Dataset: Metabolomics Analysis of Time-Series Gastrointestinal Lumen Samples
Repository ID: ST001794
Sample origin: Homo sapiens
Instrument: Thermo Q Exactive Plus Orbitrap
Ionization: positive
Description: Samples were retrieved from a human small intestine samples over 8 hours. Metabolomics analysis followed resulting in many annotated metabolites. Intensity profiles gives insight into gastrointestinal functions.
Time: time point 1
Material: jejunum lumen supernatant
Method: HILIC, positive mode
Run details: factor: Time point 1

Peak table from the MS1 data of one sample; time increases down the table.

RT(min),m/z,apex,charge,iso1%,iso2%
1.05,291.254,5.2e5,-,-,-
1.05,394.317,4.8e5,-,-,-
1.05,403.354,4.3e5,-,-,-
1.05,216.160,3.8e5,-,-,-
1.05,288.254,3.6e5,-,-,-
1.05,348.239,2.7e5,-,-,-
1.05,202.144,2.5e5,-,-,-
1.05,205.050,2.3e5,-,-,-
1.05,380.338,2.3e5,-,-,-
1.05,429.369,2.1e5,-,-,-
1.05,167.107,1.9e5,-,-,-
1.05,181.123,1.6e5,-,-,-
1.05,466.374,1.5e5,-,-,-
1.05,415.212,1.4e5,-,-,-
1.06,306.192,1.4e6,1,13,-
1.06,169.123,1.0e6,1,11,-
1.06,60.045,8.9e5,-,-,-
1.06,170.118,8.1e5,-,-,-
1.06,94.065,8.0e5,-,-,-
1.06,172.134,7.3e5,-,-,-
1.06,399.395,5.7e5,-,-,-
1.06,352.322,5.2e5,-,-,-
1.06,376.270,4.8e5,-,-,-
1.06,452.395,4.4e5,-,-,-
1.06,239.128,3.8e5,-,-,-
1.06,271.155,3.8e5,-,-,-
1.06,153.091,3.5e5,-,-,-
1.06,188.128,3.4e5,-,-,-
1.06,163.076,3.3e5,-,-,-
1.06,219.196,3.3e5,-,-,-
1.06,400.399,2.5e5,-,-,-
1.06,135.117,2.5e5,-,-,-
1.06,299.259,2.2e5,-,-,-
1.06,135.081,2.0e5,-,-,-
1.06,155.107,1.9e5,-,-,-
1.06,242.103,1.6e5,-,-,-
1.06,142.123,1.5e5,-,-,-
1.07,77.039,1.5e6,-,-,-
1.07,375.322,1.2e6,-,-,-
1.07,163.133,1.1e6,-,-,-
